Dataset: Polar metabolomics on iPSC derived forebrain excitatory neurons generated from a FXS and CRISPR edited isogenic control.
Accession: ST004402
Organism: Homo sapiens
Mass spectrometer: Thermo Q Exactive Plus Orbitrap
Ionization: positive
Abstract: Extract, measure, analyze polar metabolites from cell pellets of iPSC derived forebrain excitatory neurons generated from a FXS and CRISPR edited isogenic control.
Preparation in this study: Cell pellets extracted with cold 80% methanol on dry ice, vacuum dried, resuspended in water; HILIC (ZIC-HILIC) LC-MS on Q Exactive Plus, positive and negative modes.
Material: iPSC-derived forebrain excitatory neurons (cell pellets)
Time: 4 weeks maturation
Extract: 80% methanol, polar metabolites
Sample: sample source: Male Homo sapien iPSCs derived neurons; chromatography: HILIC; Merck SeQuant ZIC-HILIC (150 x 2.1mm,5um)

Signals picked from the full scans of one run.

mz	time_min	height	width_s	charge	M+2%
188.092	6.70	2.5e5	14	-	-
308.134	6.70	1.9e5	20	-	-
262.091	6.70	1.1e5	19	-	-
188.054	6.70	1.1e5	19	-	-
225.123	6.70	5.0e4	10	-	-
312.123	6.72	1.6e5	6	-	-
313.176	6.72	1.2e5	23	-	-
299.095	6.72	1.2e5	4	-	-
167.118	6.72	1.0e5	10	-	-
208.133	6.72	9.9e4	52	-	-
319.128	6.75	2.1e5	11	-	-
182.092	6.75	1.3e5	14	-	-
237.196	6.75	1.3e5	27	-	-
71.063	6.75	1.0e5	6	-	-
180.102	6.75	8.7e4	52	-	-
306.081	6.77	2.0e5	14	-	-
194.102	6.77	1.4e5	11	-	-
193.095	6.79	1.1e5	11	-	-
253.116	6.82	1.8e5	10	-	-
269.080	6.84	3.2e5	13	-	-
70.064	6.84	2.5e5	9	-	-
406.126	6.84	1.7e5	19	-	-
220.093	6.84	1.2e5	22	-	-
309.035	6.87	3.0e5	11	-	-
370.164	6.87	2.4e5	13	-	-
194.048	6.87	1.2e5	20	-	-
70.084	6.87	8.6e4	7	-	-
297.079	6.89	4.2e5	17	-	-
390.148	6.89	3.9e5	13	-	-
445.165	6.89	3.7e5	29	-	-
79.042	6.89	3.2e5	32	-	-
155.557	6.89	1.6e5	13	-	-
71.073	6.89	9.9e4	16	-	-
192.576	6.91	4.7e5	14	2	-
98.060	6.91	4.2e5	19	-	-
80.050	6.91	4.1e5	29	-	-
251.054	6.91	2.2e5	26	-	-
240.588	6.91	2.0e5	16	-	-
371.122	6.91	1.9e5	19	-	-
499.207	6.91	1.8e5	11	-	-
116.681	6.91	1.3e5	19	-	-
483.230	6.91	1.1e5	13	-	-
287.053	6.91	9.5e4	19	-	-
294.130	6.94	2.2e5	10	-	-
365.105	6.94	1.8e5	29	-	-
71.063	6.96	4.4e5	14	-	-
327.158	6.96	3.9e5	27	-	-
231.134	6.96	1.7e5	23	-	-
142.948	6.96	1.6e5	22	-	-
116.094	6.99	3.0e5	16	-	-
262.077	6.99	2.5e5	20	-	-
142.086	6.99	2.2e5	24	-	-
189.123	6.99	1.2e5	12	-	-
216.975	6.99	1.0e5	16	-	-
116.089	7.01	4.2e5	19	-	-
195.121	7.01	1.7e5	114	-	-
241.154	7.01	1.7e5	17	-	-
84.081	7.01	1.4e5	79	-	-
96.081	7.01	1.3e5	22	-	-
235.080	7.03	3.8e5	30	-	-
252.048	7.03	1.7e5	16	-	-
222.112	7.03	1.6e5	14	-	-
95.050	7.03	1.3e5	10	-	-
119.049	7.06	4.1e5	17	-	-
147.044	7.06	3.9e5	16	-	-
256.069	7.06	1.3e5	14	-	-
170.096	7.06	9.8e4	22	-	-
91.055	7.08	3.3e5	19	-	-
226.045	7.08	3.2e5	19	-	-
143.082	7.08	2.0e5	22	-	-
130.086	7.11	4.0e5	35	-	-
98.072	7.11	4.0e5	14	-	-
130.123	7.11	2.9e5	43	-	-
147.076	7.11	1.5e5	17	-	-
198.079	7.11	1.3e5	6	-	-
121.065	7.11	9.4e4	12	-	-
163.098	7.11	9.3e4	30	-	-
210.133	7.11	9.0e4	20	-	-
195.088	7.11	8.6e4	10	-	-
182.092	7.11	6.9e4	9	-	-
166.123	7.11	5.6e4	6	-	-
106.053	7.11	5.3e4	35	-	-
123.040	7.13	4.9e5	17	-	-
129.102	7.13	1.7e5	40	-	-
125.107	7.13	1.5e5	38	-	-
148.087	7.13	9.6e4	32	-	-
127.123	7.13	9.6e4	14	-	-
131.162	7.13	8.9e4	61	-	-
179.093	7.13	5.9e4	35	-	-
201.087	7.15	2.1e5	16	-	-
255.101	7.15	1.3e5	12	-	-
137.082	7.15	1.1e5	33	-	-
200.027	7.15	8.0e4	14	-	-
200.103	7.15	6.0e4	7	-	-
446.167	7.15	5.1e4	6	-	-
288.203	7.15	4.2e4	9	-	-
174.149	7.15	3.9e4	9	-	-
147.113	7.18	3.8e5	23	-	-
118.082	7.18	1.1e5	10	-	-
229.155	7.18	5.7e4	10	-	-
